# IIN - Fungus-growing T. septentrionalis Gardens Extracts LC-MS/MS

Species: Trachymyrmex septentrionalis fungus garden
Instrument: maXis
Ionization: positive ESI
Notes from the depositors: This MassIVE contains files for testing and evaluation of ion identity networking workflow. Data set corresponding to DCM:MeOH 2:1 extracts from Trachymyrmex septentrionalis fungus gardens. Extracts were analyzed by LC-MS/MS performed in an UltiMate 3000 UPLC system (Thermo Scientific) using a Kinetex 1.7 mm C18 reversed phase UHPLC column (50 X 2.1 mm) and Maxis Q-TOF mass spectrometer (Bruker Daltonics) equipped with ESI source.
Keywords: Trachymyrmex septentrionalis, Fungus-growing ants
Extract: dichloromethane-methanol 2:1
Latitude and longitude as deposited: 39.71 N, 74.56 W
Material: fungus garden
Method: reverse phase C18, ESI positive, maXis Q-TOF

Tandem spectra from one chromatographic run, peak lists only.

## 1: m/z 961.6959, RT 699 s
[
175.034 / 20.9
265.931 / 17.6
293.099 / 21.5
337.102 / 27.6
339.106 / 30.2
423.358 / 17.6
722.636 / 30.7
723.641 / 27.5
894.686 / 27.6
894.739 / 18.7
897.692 / 24.0
902.658 / 18.0
959.686 / 47.5
961.702 / 100.0
]

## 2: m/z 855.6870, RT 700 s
[
177.089 / 6.7
195.057 / 7.5
206.119 / 5.2
228.084 / 5.8
420.257 / 13.5
421.273 / 6.1
589.381 / 7.1
654.957 / 6.1
722.629 / 100.0
723.631 / 35.4
724.630 / 11.4
747.564 / 6.5
791.494 / 10.4
855.679 / 23.5
]

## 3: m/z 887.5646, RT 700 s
[
240.063 / 13.7
533.280 / 12.6
547.245 / 14.7
575.273 / 26.7
591.261 / 33.7
592.256 / 14.9
607.243 / 13.0
609.270 / 57.3
722.624 / 25.4
723.637 / 26.7
823.553 / 13.2
847.681 / 12.9
885.558 / 47.2
887.574 / 100.0
]

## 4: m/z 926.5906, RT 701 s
[
158.963 / 75.3
226.950 / 24.0
293.207 / 15.7
421.268 / 14.5
571.164 / 19.1
609.389 / 100.0
610.388 / 59.6
646.230 / 36.5
647.255 / 15.5
722.640 / 23.3
723.612 / 22.3
855.662 / 18.2
877.667 / 22.1
878.682 / 16.6
]

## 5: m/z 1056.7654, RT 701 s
[
119.081 / 19.9
184.991 / 18.1
222.977 / 19.9
226.962 / 21.2
276.946 / 17.2
295.126 / 19.9
297.171 / 19.5
367.101 / 21.4
493.183 / 17.8
630.225 / 15.8
658.182 / 17.8
877.677 / 24.7
1054.739 / 23.4
1056.772 / 100.0
]

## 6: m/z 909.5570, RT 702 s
[
537.223 / 38.6
553.228 / 37.1
554.222 / 13.5
555.249 / 20.9
599.268 / 8.6
613.239 / 10.4
614.241 / 9.6
629.239 / 28.7
631.262 / 35.9
632.262 / 26.2
781.600 / 9.1
823.650 / 12.5
907.538 / 23.9
909.557 / 100.0
]

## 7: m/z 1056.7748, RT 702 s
[
180.990 / 17.3
339.205 / 17.7
408.209 / 16.1
709.370 / 15.6
722.631 / 28.5
745.400 / 18.2
782.647 / 16.1
856.685 / 15.9
919.760 / 18.0
944.634 / 18.0
966.529 / 15.2
997.709 / 15.4
1054.749 / 52.4
1056.788 / 100.0
]

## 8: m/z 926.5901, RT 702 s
[
158.963 / 68.1
226.951 / 28.2
343.231 / 15.3
405.274 / 17.5
609.397 / 100.0
610.397 / 51.3
616.225 / 15.3
647.252 / 19.9
722.625 / 23.8
723.656 / 17.9
856.684 / 16.8
877.676 / 18.7
878.669 / 31.2
884.687 / 15.5
]

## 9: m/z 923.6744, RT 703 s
[
158.962 / 28.5
569.251 / 31.9
609.393 / 100.0
610.391 / 73.6
647.248 / 41.9
722.630 / 41.0
799.561 / 31.9
855.690 / 43.1
877.651 / 30.0
878.675 / 40.8
919.611 / 28.5
919.747 / 41.9
921.632 / 42.7
921.749 / 71.3
]

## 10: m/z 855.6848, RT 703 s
[
105.073 / 14.4
198.974 / 15.3
311.162 / 13.1
313.111 / 11.1
347.125 / 10.8
376.243 / 10.8
425.143 / 11.4
433.876 / 11.7
722.628 / 100.0
723.631 / 35.2
742.952 / 11.2
755.593 / 11.7
791.493 / 13.8
855.680 / 53.7
]

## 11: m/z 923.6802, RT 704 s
[
158.965 / 22.2
569.258 / 32.5
609.392 / 100.0
610.392 / 21.5
610.425 / 20.6
723.627 / 20.6
857.682 / 19.2
877.672 / 30.1
878.687 / 23.1
919.609 / 15.6
919.725 / 17.8
920.592 / 17.5
921.598 / 20.3
921.751 / 27.1
]

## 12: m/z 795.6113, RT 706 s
[
155.077 / 8.1
186.972 / 7.6
189.168 / 9.7
198.963 / 9.5
341.300 / 10.5
513.354 / 11.1
519.408 / 8.4
723.624 / 14.5
724.625 / 8.6
734.645 / 7.9
756.996 / 8.6
765.634 / 8.9
793.484 / 19.2
795.602 / 100.0
]

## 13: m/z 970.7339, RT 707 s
[
204.987 / 15.5
275.049 / 15.9
347.037 / 13.9
489.407 / 15.9
553.208 / 34.7
629.246 / 27.4
688.186 / 17.5
755.570 / 13.9
907.534 / 27.7
933.167 / 14.7
954.557 / 14.7
968.610 / 21.2
968.728 / 50.8
970.722 / 100.0
]

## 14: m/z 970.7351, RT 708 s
[
158.963 / 12.8
217.076 / 11.0
249.108 / 12.4
369.168 / 13.0
409.343 / 16.6
584.241 / 10.8
629.243 / 21.0
711.538 / 10.5
749.569 / 10.6
763.575 / 10.9
907.523 / 27.6
967.600 / 10.2
968.709 / 30.5
970.729 / 100.0
]

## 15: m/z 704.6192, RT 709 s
[
139.137 / 15.2
150.955 / 11.8
193.044 / 10.3
202.896 / 10.3
226.947 / 8.8
265.254 / 7.8
293.203 / 12.6
297.066 / 10.8
341.178 / 10.5
455.958 / 9.9
493.356 / 9.6
652.221 / 9.7
702.562 / 6.6
704.610 / 100.0
]

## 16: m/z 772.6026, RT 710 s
[
109.098 / 5.2
145.059 / 6.3
195.004 / 23.2
235.211 / 6.3
263.257 / 6.8
393.063 / 4.5
564.395 / 4.5
568.426 / 4.7
597.492 / 5.4
687.532 / 4.7
704.620 / 100.0
705.618 / 57.4
706.609 / 17.3
770.655 / 4.6
]

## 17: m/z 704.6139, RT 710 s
[
171.049 / 8.2
191.177 / 10.1
284.287 / 9.8
319.309 / 9.8
366.302 / 6.6
458.371 / 6.4
503.779 / 6.5
535.056 / 7.7
597.429 / 9.4
607.389 / 6.6
635.545 / 6.5
702.610 / 7.8
702.652 / 8.7
704.605 / 100.0
]

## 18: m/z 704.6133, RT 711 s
[
120.946 / 2.9
174.120 / 3.2
212.017 / 2.7
366.296 / 2.7
410.998 / 3.0
457.179 / 3.2
485.460 / 2.8
494.989 / 2.9
495.188 / 3.6
570.326 / 2.8
591.292 / 2.7
597.242 / 3.4
683.521 / 3.2
704.614 / 100.0
]

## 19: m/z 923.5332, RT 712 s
[
101.073 / 7.9
569.230 / 18.8
571.203 / 7.7
613.213 / 12.3
644.256 / 17.7
645.236 / 100.0
646.234 / 42.6
851.645 / 19.7
852.654 / 24.9
853.655 / 12.2
856.639 / 12.7
919.751 / 9.7
921.735 / 7.8
923.532 / 54.9
]

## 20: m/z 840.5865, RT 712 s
[
227.081 / 5.7
251.121 / 8.1
301.205 / 12.0
318.252 / 5.1
327.239 / 5.8
449.247 / 5.4
602.039 / 5.2
704.619 / 100.0
704.832 / 5.6
705.619 / 66.3
706.620 / 7.2
771.665 / 6.5
775.597 / 7.4
837.287 / 5.7
]

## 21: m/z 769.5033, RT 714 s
[
195.004 / 88.5
226.944 / 7.4
234.115 / 6.3
401.314 / 9.1
461.442 / 7.4
511.229 / 7.1
563.031 / 8.4
576.515 / 7.7
704.522 / 7.3
704.612 / 100.0
705.607 / 33.7
730.963 / 7.1
745.163 / 10.1
769.494 / 16.2
]

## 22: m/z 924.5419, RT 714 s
[
158.965 / 37.0
226.943 / 45.9
342.085 / 30.7
375.154 / 28.5
553.210 / 30.2
645.228 / 100.0
646.251 / 62.8
647.243 / 50.3
797.586 / 34.2
838.632 / 28.3
852.636 / 34.5
853.624 / 28.8
921.777 / 47.0
924.529 / 72.0
]

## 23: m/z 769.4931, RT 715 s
[
175.035 / 9.5
195.001 / 40.9
196.012 / 10.8
197.010 / 9.7
198.972 / 11.8
229.188 / 9.1
413.209 / 16.7
520.500 / 9.1
548.368 / 8.6
597.483 / 11.6
687.974 / 9.8
698.961 / 10.9
704.618 / 100.0
705.635 / 13.8
]

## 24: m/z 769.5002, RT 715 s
[
111.118 / 16.6
158.964 / 17.3
175.035 / 15.7
195.001 / 100.0
226.958 / 21.8
358.228 / 20.3
567.476 / 21.9
575.486 / 16.5
597.486 / 24.4
654.562 / 15.6
704.613 / 96.5
705.612 / 51.7
727.478 / 23.9
767.666 / 15.0
]

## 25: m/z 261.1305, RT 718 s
[
170.995 / 9.9
183.087 / 6.2
186.052 / 5.4
190.142 / 9.3
204.151 / 9.8
220.858 / 12.1
261.130 / 100.0
]

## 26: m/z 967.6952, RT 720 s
[
204.076 / 35.8
254.955 / 25.5
311.282 / 27.1
337.201 / 23.3
401.121 / 30.9
403.281 / 27.1
545.406 / 23.0
612.912 / 23.3
673.426 / 23.3
716.996 / 23.0
799.595 / 32.5
899.708 / 100.0
900.706 / 72.4
901.694 / 34.7
]

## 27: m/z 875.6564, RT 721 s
[
108.051 / 10.0
191.022 / 11.2
222.942 / 9.6
224.887 / 14.4
239.239 / 9.9
297.108 / 14.7
389.015 / 9.3
401.207 / 11.3
597.273 / 9.3
742.421 / 9.7
758.051 / 10.1
763.532 / 24.3
873.640 / 21.8
875.659 / 100.0
]

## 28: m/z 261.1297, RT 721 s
[
146.066 / 6.4
175.147 / 7.3
192.871 / 4.4
204.113 / 6.0
238.874 / 5.7
245.150 / 7.0
261.131 / 100.0
]

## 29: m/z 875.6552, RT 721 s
[
198.950 / 15.2
292.055 / 20.1
358.017 / 12.9
358.190 / 14.7
575.330 / 16.5
587.570 / 17.6
593.264 / 19.6
722.828 / 13.6
763.541 / 13.0
792.526 / 14.1
872.673 / 15.2
873.632 / 19.6
873.700 / 25.9
875.654 / 100.0
]

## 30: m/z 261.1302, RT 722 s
[
124.090 / 5.7
151.105 / 4.1
161.093 / 5.3
162.087 / 7.3
261.129 / 100.0
]
